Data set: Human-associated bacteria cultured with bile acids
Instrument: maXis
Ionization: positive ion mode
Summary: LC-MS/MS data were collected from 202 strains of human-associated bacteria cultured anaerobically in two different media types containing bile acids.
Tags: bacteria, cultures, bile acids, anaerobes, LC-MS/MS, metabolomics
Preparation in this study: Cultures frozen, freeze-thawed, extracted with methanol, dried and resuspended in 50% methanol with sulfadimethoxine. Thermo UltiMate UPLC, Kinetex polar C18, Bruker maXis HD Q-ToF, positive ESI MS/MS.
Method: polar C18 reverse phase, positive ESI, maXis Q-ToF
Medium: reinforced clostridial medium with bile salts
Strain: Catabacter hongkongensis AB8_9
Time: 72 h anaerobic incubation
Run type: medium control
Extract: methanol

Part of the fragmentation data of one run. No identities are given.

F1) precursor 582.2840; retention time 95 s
strong (>30%): 454.2290 357.1743 187.1051
medium (5-30%): 455.2331 155.0854 226.1169 339.1695 341.1760 129.1017 120.0443

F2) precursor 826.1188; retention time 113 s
strong (>30%): 622.0283 188.0693
medium (5-30%): 205.0975 623.0315
weak (<5%): 540.0048

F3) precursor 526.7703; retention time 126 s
strong (>30%): 203.1028 223.1527
medium (5-30%): 110.0712 250.1148 185.0928 255.1524 397.9940 501.2373 385.2116 244.1595

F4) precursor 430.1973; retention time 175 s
strong (>30%): 380.6615 430.1961 381.1650 310.1595
medium (5-30%): 316.1442 381.6673 330.1396 84.0461 407.2015 311.1671

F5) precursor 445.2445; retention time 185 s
strong (>30%): 136.0754 229.1544 235.1437 155.0806 217.1329 245.1279 383.2272
medium (5-30%): 286.1779 399.2003 263.1383

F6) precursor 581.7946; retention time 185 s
strong (>30%): 581.7954 532.2596 532.7612 509.2568 171.1491 482.7204 523.7496 433.1892
medium (5-30%): 468.2484 483.2256

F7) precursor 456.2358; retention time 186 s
strong (>30%): 136.0756 235.1443
medium (5-30%): 405.2110 236.1507 439.1858 120.0806 440.2072 86.0934 292.1281 406.2157

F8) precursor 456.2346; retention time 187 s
strong (>30%): 136.0754
medium (5-30%): 235.1450 292.1255 120.0797 137.0785 217.1326 325.1706 383.2276
weak (<5%): 236.1455 439.1947

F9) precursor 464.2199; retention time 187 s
strong (>30%): 407.6740 408.1740
medium (5-30%): 358.1411 414.6838 136.0752 408.6853 464.2186 358.6532 374.2209 394.6858

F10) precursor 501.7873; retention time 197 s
strong (>30%): 229.1546 217.1306 383.2279 185.1644 155.0820 136.0737 86.0953 245.1279 286.1796 213.1583

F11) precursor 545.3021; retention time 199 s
strong (>30%): 383.2266 229.1565 201.1236 136.0753 217.1365
medium (5-30%): 397.2417 155.0810 399.2013 245.1206 300.1877

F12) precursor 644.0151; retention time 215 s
strong (>30%): 644.0069
medium (5-30%): 101.0709 310.2242 155.0873 263.1061 592.3019 621.1490 417.2389 559.8380 498.2922

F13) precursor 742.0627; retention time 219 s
strong (>30%): 666.3531 200.1390 666.0189 86.0962
medium (5-30%): 228.1329 647.4101 666.6868 227.1037 155.1179 667.3553

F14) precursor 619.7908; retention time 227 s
strong (>30%): 540.0063 477.9878
medium (5-30%): 558.0170 475.9888 393.9710 455.9828 413.9772 541.0083 415.9774 351.9626

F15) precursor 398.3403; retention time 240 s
strong (>30%): 398.3449
medium (5-30%): 352.1601 160.9027 117.9627 330.8959 396.3221 123.0091 152.1570 250.8602 208.9365

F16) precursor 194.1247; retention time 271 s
strong (>30%): 107.0504 135.0433
medium (5-30%): 136.0490 150.0652 132.9313 149.1063 176.0865 94.0620 177.0990 191.9725

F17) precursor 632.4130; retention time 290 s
strong (>30%): 355.2628 465.2527
medium (5-30%): 356.2659 373.2735 431.2748 447.2415 466.2560 483.2590
weak (<5%): 374.2771 432.2799

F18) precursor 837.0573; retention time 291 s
strong (>30%): 431.2766
medium (5-30%): 432.2802 449.2868 373.2734
weak (<5%): 355.2629

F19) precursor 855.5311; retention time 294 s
strong (>30%): 855.5323 465.2541 447.2419
medium (5-30%): 453.2584 431.2774 355.2614 483.2625 466.2576 651.8837 444.9173

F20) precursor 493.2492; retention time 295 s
strong (>30%): 465.2515 447.2421 431.2766 432.2777 466.2565 483.2676
medium (5-30%): 448.2443 429.2295 411.2190 393.2079

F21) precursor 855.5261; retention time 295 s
strong (>30%): 855.5294 465.2518
medium (5-30%): 447.2422 431.2741 453.2579 448.2526 355.2604 483.2592 454.2591 466.2535

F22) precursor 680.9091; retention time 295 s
strong (>30%): 355.2650
medium (5-30%): 373.2715 356.2668 465.2493 374.2850 447.2474 633.9174 632.4094 437.2753 428.2609

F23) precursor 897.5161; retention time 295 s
strong (>30%): 489.2347
medium (5-30%): 491.2300 490.2431 453.2613 492.2334 82.9437 431.2799 861.5369 454.2709
weak (<5%): 373.2701

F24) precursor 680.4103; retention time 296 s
strong (>30%): 355.2638 373.2766
medium (5-30%): 465.2537 651.3819 447.2403 356.2646 437.2688 374.2774 431.2700 623.8929

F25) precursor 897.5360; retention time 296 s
strong (>30%): 489.2350
medium (5-30%): 491.2350 453.2661 490.2392 431.2790 857.5397 855.5323 856.5555 432.2901
weak (<5%): 120.0777

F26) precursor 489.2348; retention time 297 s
strong (>30%): 465.2531 447.2404 453.2619 431.2702
medium (5-30%): 429.2329 471.2712 466.2616 450.2864 80.9479 229.1875

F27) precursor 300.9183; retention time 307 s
strong (>30%): 88.0751 106.0856 246.9540 216.9278 176.8925 264.8954 187.0238 260.8843 272.9492 285.2962

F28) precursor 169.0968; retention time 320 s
strong (>30%): 84.9591
medium (5-30%): 169.0961 84.0794 126.0120 78.9959 134.9976 86.9559 138.0659

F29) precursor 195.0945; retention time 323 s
strong (>30%): 107.0477 135.0432
medium (5-30%): 108.0521 120.0812 100.9383 108.0791 108.8863 137.0723 109.0518 121.1022

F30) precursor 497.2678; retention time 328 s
strong (>30%): 437.1956 83.0599 90.9764
medium (5-30%): 128.9492 158.9597 438.1992 158.9980 432.9482 199.9865 439.1838

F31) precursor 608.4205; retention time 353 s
strong (>30%): 357.2788 358.2840
medium (5-30%): 449.2556 467.2710 431.2465 432.2462 275.1984 359.2869
weak (<5%): 247.1663 450.2623

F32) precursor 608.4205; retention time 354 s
strong (>30%): 357.2781
medium (5-30%): 449.2583 358.2808 431.2492 467.2677 468.2788 339.2667
weak (<5%): 403.2699 608.4185 359.2853

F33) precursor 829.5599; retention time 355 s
strong (>30%): 437.2632 437.1927
medium (5-30%): 438.2668 438.2019 415.2806 439.2687 829.5585
weak (<5%): 433.2921 455.2659 416.2843

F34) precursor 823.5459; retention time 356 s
strong (>30%): 823.5360 437.2738
medium (5-30%): 431.2604 628.4007 627.3898 415.2787 437.1929 357.2784 467.2769 627.8874

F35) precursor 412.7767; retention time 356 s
strong (>30%): 357.2785
medium (5-30%): 358.2833 209.1536 119.0867 247.1721 275.1966 163.1468 135.1146 167.1074 339.2680

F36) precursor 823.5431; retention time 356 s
strong (>30%): 823.5346 437.2663
medium (5-30%): 431.2589 437.2040 627.9036 628.4229 450.2585 449.2608 609.3893 627.3938

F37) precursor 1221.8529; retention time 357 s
strong (>30%): 829.5566 437.2646 830.5577
medium (5-30%): 825.5443 831.5698 438.2646 824.5426
weak (<5%): 439.2703 823.5409 827.5294

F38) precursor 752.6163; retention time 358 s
strong (>30%): 415.2814 360.3226 416.2841
medium (5-30%): 433.2948 361.3304 434.2944 357.2849
weak (<5%): 109.0625 417.2839 187.0826

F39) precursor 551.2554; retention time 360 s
strong (>30%): 437.2665
medium (5-30%): 505.2490 438.2682 506.2632 439.2789 449.2593 525.2231 147.1190 437.3296 140.0653

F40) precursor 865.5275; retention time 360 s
strong (>30%): 473.2428 475.2395 437.2619
medium (5-30%): 415.2813 474.2405 80.9487 438.2698 200.9548 357.2781 202.1223

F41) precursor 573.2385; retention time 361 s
strong (>30%): 437.2634 438.2687 505.2544
medium (5-30%): 282.0934 529.2416 328.8694 438.1137 529.2078 232.9118 378.9149

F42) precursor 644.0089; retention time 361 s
strong (>30%): 437.2626
medium (5-30%): 644.0137 438.2747 505.2495 128.9514 573.2318 506.2528 449.2548 455.2653 300.9045

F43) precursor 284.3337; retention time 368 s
strong (>30%): 284.3311
medium (5-30%): 191.1438 84.9612 156.1085 257.9357 157.0686 95.0850 124.0199 244.1250 243.1312

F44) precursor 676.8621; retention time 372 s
strong (>30%): 200.9534
medium (5-30%): 336.9295 673.4189 502.2487 344.8426 264.9239 112.9969 410.2846 404.8855 437.1856

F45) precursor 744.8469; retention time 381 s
strong (>30%): 200.9535
medium (5-30%): 336.9295 443.2016 208.0549 378.9172 201.9579 676.9991 176.9361 446.9001 476.9753

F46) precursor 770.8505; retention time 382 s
strong (>30%): 437.1915 226.9547
medium (5-30%): 362.9258 90.9759 264.9211 438.1997 264.9026 216.9245 403.8842 262.9252

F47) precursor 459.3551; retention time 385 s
strong (>30%): 459.3586
medium (5-30%): 184.8880 166.1556 158.9641 423.3181 361.2057 239.0853 412.3071 128.9526 227.1445

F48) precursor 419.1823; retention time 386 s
strong (>30%): 419.1845
medium (5-30%): 321.1450 221.0490 319.1501 146.9798 102.0914 119.0902 289.1424 157.1070 128.9545

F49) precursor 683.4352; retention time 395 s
strong (>30%): 683.4373
medium (5-30%): 200.9507 158.9680 216.9253 345.1587 173.0300 478.0968 374.9222 211.0366 482.7888

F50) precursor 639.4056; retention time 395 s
strong (>30%): 639.4093
medium (5-30%): 301.1377 226.9522 293.1283 437.1944 294.8752 504.8201 200.9403 184.8867 637.4310

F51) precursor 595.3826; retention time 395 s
strong (>30%): 595.3845
medium (5-30%): 312.3208 184.8886 320.8596 252.8751 158.9613 310.9406 200.9548 90.9766 150.0781

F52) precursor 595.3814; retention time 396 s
strong (>30%): 595.3787
medium (5-30%): 184.8865 252.8750 90.9763 200.9543 260.1733 592.4188 185.8826 320.8603 216.9318

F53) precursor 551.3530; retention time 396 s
strong (>30%): 551.3479
medium (5-30%): 200.9527 245.1243 263.0976 310.9255 547.4651 258.2801 368.9985 324.8381 445.9870

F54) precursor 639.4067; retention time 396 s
strong (>30%): 639.4098
medium (5-30%): 200.9551 301.1391 90.9776 375.2087 184.8840 362.0802 573.7859 604.3077 265.9236

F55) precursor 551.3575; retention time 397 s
strong (>30%): 551.3552
medium (5-30%): 437.2464 341.2647 344.8601 198.0846 412.2502 234.9127 320.1504 286.3106 313.2838

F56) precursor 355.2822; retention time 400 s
strong (>30%): 355.2782
medium (5-30%): 90.9767 109.0989 99.0246 133.0991 133.0670 152.9524 103.0201 82.9489 109.0692

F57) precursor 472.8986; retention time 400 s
strong (>30%): 200.9514
medium (5-30%): 270.9688 158.9646 310.9221 257.0592 457.3569 214.0712 201.9547 402.2696 179.0764

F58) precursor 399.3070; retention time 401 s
strong (>30%): 399.3094
medium (5-30%): 101.0597 185.0797 128.9521 397.2189 329.2625 397.2926 95.0872 379.3061 262.1310

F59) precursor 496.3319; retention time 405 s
strong (>30%): 158.9633 226.9492 90.9773 496.3263
medium (5-30%): 362.9219 427.2224 369.1567 85.0734 365.2064 83.0616

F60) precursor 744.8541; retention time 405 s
strong (>30%): 336.9261 200.9510
medium (5-30%): 404.9156 404.8380 128.9539 226.9478 158.9641 266.9825 184.0753 472.8967

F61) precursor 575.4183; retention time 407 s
strong (>30%): 575.4145
medium (5-30%): 346.7869 200.9491 329.1571 267.2652 437.2335 503.3525 573.5141 90.9749 389.2389

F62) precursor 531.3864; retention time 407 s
strong (>30%): 531.3883 283.2651
medium (5-30%): 90.9778 158.9651 475.3447 226.9437 284.2648 302.9196 249.1818 262.9611

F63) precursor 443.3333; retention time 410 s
strong (>30%): 443.3353
medium (5-30%): 128.9523 441.3658 409.2867 175.0319 109.1014 116.9935 386.2727 368.1835 394.3685

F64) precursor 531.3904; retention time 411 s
strong (>30%): 531.3882 283.2613
medium (5-30%): 90.9771 284.2682 311.2929 158.9608 529.3488 397.0375
weak (<5%): 528.4957 252.8716

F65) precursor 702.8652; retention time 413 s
strong (>30%): 226.9517
medium (5-30%): 158.9614 362.9265 90.9763 294.9405 362.8447 699.4987 699.9455
weak (<5%): 430.9166 227.9560

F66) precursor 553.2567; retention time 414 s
strong (>30%): 553.2545
medium (5-30%): 550.6369 551.6359 419.1801
weak (<5%): 83.0589 298.3525 420.1820 419.0078 80.9505 315.2083

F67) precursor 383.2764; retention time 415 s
strong (>30%): 383.2768
medium (5-30%): 116.0692 132.9898 263.2003 245.1407 315.1837 125.1297 159.0919 341.0230
weak (<5%): 340.3531

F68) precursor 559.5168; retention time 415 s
strong (>30%): 559.5157
medium (5-30%): 226.9527 357.1476 216.9235 80.9481 90.9768 217.9312 158.9615 355.1630 455.2587

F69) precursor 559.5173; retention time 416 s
strong (>30%): 559.5172
medium (5-30%): 158.9629 90.9771 216.9206 226.9519 80.9465 357.1475 231.0725 81.0720 200.9536

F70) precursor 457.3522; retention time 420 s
strong (>30%): 457.3508
medium (5-30%): 184.8879
weak (<5%): 182.8977 359.2905 262.1358 327.1151 136.8671 228.2333 253.8850 455.2610

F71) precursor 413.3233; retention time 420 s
strong (>30%): 413.3244
medium (5-30%): 242.8447 90.9791 243.8600 347.0169 371.1847 411.2968 295.1707
weak (<5%): 119.0865 150.9351

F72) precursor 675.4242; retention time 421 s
strong (>30%): 200.9524
medium (5-30%): 675.4212 336.9252 226.9501 404.9173 672.4459
weak (<5%): 128.9517 90.9755 268.9375
